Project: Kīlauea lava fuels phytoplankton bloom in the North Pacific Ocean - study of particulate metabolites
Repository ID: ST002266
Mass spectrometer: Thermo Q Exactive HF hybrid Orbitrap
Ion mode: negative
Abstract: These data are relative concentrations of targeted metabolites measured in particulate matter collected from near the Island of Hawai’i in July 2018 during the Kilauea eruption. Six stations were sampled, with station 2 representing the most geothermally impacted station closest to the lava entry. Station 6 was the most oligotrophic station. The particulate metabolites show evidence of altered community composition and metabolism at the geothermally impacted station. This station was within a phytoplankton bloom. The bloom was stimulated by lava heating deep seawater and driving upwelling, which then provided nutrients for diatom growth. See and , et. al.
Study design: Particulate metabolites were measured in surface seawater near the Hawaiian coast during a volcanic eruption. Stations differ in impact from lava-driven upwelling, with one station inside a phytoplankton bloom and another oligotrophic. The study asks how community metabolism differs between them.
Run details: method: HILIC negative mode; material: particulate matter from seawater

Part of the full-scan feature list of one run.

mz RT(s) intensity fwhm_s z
116.927 5 8.5e7 7 -
80.964 5 9.4e6 4 -
83.024 5 1.2e6 7 -
86.024 5 8.3e5 5 -
107.035 5 6.3e5 4 -
68.013 5 4.8e5 4 -
82.960 5 4.6e5 7 -
82.029 5 4.5e5 4 -
98.024 5 4.2e5 9 -
72.008 5 4.1e5 4 -
72.992 5 4.0e5 10 -
87.008 5 3.9e5 7 -
101.023 5 3.6e5 10 -
115.039 5 3.5e5 4 -
61.987 8 5.9e7 4 -
85.998 8 1.5e7 3 -
96.959 8 2.7e6 13 -
178.844 8 9.2e5 4 -
283.265 9 1.3e6 419 -
75.008 9 4.3e5 35 -
294.831 10 2.6e6 5 1
60.008 12 1.2e6 131 1
60.983 12 6.0e5 9 -
214.081 13 4.0e5 7 -
112.998 13 4.0e5 25 -
195.905 13 5.9e5 35 -
272.884 13 4.7e5 34 -
194.905 14 3.6e6 49 -
106.040 14 5.8e5 5 -
157.015 14 5.2e5 40 -
60.983 16 5.7e5 5 -
61.987 17 4.0e6 13 -
106.040 18 1.3e6 4 -
61.115 18 4.1e5 21 -
60.869 18 4.0e5 15 -
60.983 23 6.1e5 6 -
60.983 26 5.9e5 4 -
61.987 27 4.1e6 5 -
61.987 32 4.0e6 12 -
60.983 35 5.9e5 12 -
60.983 41 6.2e5 14 -
61.987 42 3.8e6 5 -
61.001 48 6.1e5 47 -
61.987 53 3.8e6 15 -
60.983 53 5.6e5 13 -
106.040 58 1.4e6 4 -
107.035 58 5.9e5 3 -
61.987 62 3.4e6 4 -
61.987 69 3.2e6 6 -
249.977 69 7.9e5 99 -
106.040 76 5.4e5 9 -
60.983 78 5.4e5 8 -
255.233 79 1.5e6 442 -
154.947 79 7.5e5 70 -
61.115 80 3.7e5 18 -
60.869 80 3.7e5 13 -
61.987 84 3.4e6 15 -
172.957 84 1.2e6 95 -
61.987 88 3.2e6 7 -
106.040 88 6.3e5 4 -
249.117 89 1.0e6 6 -
60.983 90 6.9e5 22 -
283.022 91 4.1e6 5 1
144.964 94 9.0e5 5 -
247.171 95 3.8e5 6 -
267.197 96 2.2e6 6 1
293.176 96 8.0e5 7 1
225.186 96 3.5e5 7 -
325.066 97 1.0e6 6 1
199.170 98 6.0e6 6 1
405.099 98 7.0e5 7 1
331.192 98 5.3e5 6 1
269.213 99 1.8e6 6 1
241.181 99 5.3e5 7 -
185.154 100 4.9e5 6 -
333.208 101 2.1e6 7 1
106.040 101 6.8e5 10 -
251.050 102 5.0e5 6 -
211.018 103 1.7e7 6 1
171.138 103 3.2e6 6 1
131.060 103 9.1e5 6 -
233.118 103 3.8e5 7 -
377.234 103 3.4e5 8 -
60.983 103 5.7e5 8 -
283.192 103 5.5e5 6 1
349.203 103 3.6e5 10 -
61.001 105 6.3e5 93 -
157.123 106 1.5e7 5 1
208.073 108 1.4e6 6 1
177.092 109 5.1e5 6 -
203.065 110 1.1e6 7 1
479.791 110 3.6e5 8 -
143.107 111 4.8e6 5 1
61.987 112 3.5e6 34 -
351.218 112 4.2e5 8 1
212.075 113 1.3e8 45 1
156.012 113 8.3e6 35 -
80.964 113 9.3e5 22 -
210.059 113 9.1e5 15 1
188.028 114 1.5e6 8 1
159.084 115 2.8e6 6 1
83.024 115 3.8e5 13 -
242.990 116 3.5e6 6 1
183.102 118 1.0e6 6 -
129.091 120 1.3e6 5 -
214.080 120 5.3e5 45 -
280.123 120 5.1e5 6 -
185.027 120 4.0e5 7 -
242.176 121 9.5e5 6 1
207.012 121 8.7e5 5 -
171.102 122 5.1e5 13 -
339.905 124 8.5e5 120 -
60.983 127 6.2e5 17 -
383.097 127 4.2e5 5 -
337.907 128 1.8e6 119 -
297.135 128 1.5e6 7 1
300.182 129 1.1e6 6 1
106.040 129 6.7e5 4 -
229.156 130 4.2e5 9 -
149.060 132 4.7e6 4 1
138.019 132 8.6e5 4 -
180.033 132 7.0e5 4 -
131.061 133 9.5e6 9 1
115.075 133 4.6e6 4 1
171.012 133 2.8e6 4 1
91.021 134 3.7e7 4 1
163.033 134 6.3e6 5 1
74.990 134 6.2e6 4 -
92.021 134 2.0e6 4 -
93.000 134 1.4e6 4 -
233.039 134 1.3e6 4 1
132.867 134 3.7e5 6 -
225.161 135 8.1e5 4 -
157.086 135 3.9e5 5 -
147.056 136 5.6e6 4 1
237.125 136 1.9e6 36 1
173.118 136 4.0e5 4 -
135.044 136 3.8e5 4 -
195.023 137 5.3e6 5 1
101.060 137 7.5e5 4 -
201.124 137 4.3e5 5 -
61.987 138 3.0e6 4 -
106.040 139 5.3e5 8 -
74.993 140 5.1e5 19 -
60.869 140 3.8e5 14 -
209.045 140 3.7e5 8 -
61.115 140 3.9e5 53 -
211.018 142 1.7e6 16 -
170.996 143 5.5e5 177 -
60.983 146 5.8e5 11 -
194.906 147 1.3e6 175 -
61.987 150 3.1e6 6 -
117.928 151 3.4e5 19 -
61.987 153 3.3e6 7 -
61.987 161 2.9e6 5 -
125.035 163 4.5e5 35 -
60.983 166 6.5e5 21 -
60.869 171 4.1e5 11 -
106.040 172 7.5e5 4 -
124.990 180 1.3e6 6 -
96.959 180 1.0e6 6 -
61.115 180 4.0e5 11 -
60.869 180 4.0e5 6 -
114.935 182 9.4e5 79 -
106.040 182 5.4e5 8 -
337.907 183 2.5e6 376 1
96.959 183 9.8e5 7 -
116.933 183 4.4e5 48 -
61.987 185 3.2e6 10 -
60.983 188 5.7e5 24 -
75.008 188 3.9e5 50 -
60.869 188 3.5e5 12 -
61.987 189 3.4e6 4 -
121.028 192 5.9e5 46 -
61.987 193 3.0e6 7 -
61.002 197 4.4e5 6 -
61.987 207 3.5e6 14 -
60.983 209 6.5e5 30 -
61.002 209 3.4e5 5 -
61.987 217 2.9e6 4 -
61.001 221 6.3e5 52 -
61.987 226 3.0e6 8 -
61.115 228 4.2e5 22 -
60.869 228 4.2e5 5 -
137.035 229 5.3e5 31 -
74.993 235 3.5e5 7 -
61.987 240 3.1e6 7 -
60.983 242 5.2e5 9 -
106.040 245 5.7e5 5 -
60.983 246 5.9e5 9 -
74.993 249 3.9e5 23 -
110.975 251 3.9e6 13 -
60.983 251 5.5e5 10 -
186.007 254 3.8e5 21 -
61.987 258 3.0e6 16 -
82.953 258 1.3e6 9 -
84.950 259 4.1e5 11 -
261.097 262 4.6e5 23 -
60.983 265 5.9e5 14 -
61.987 267 3.2e6 8 -
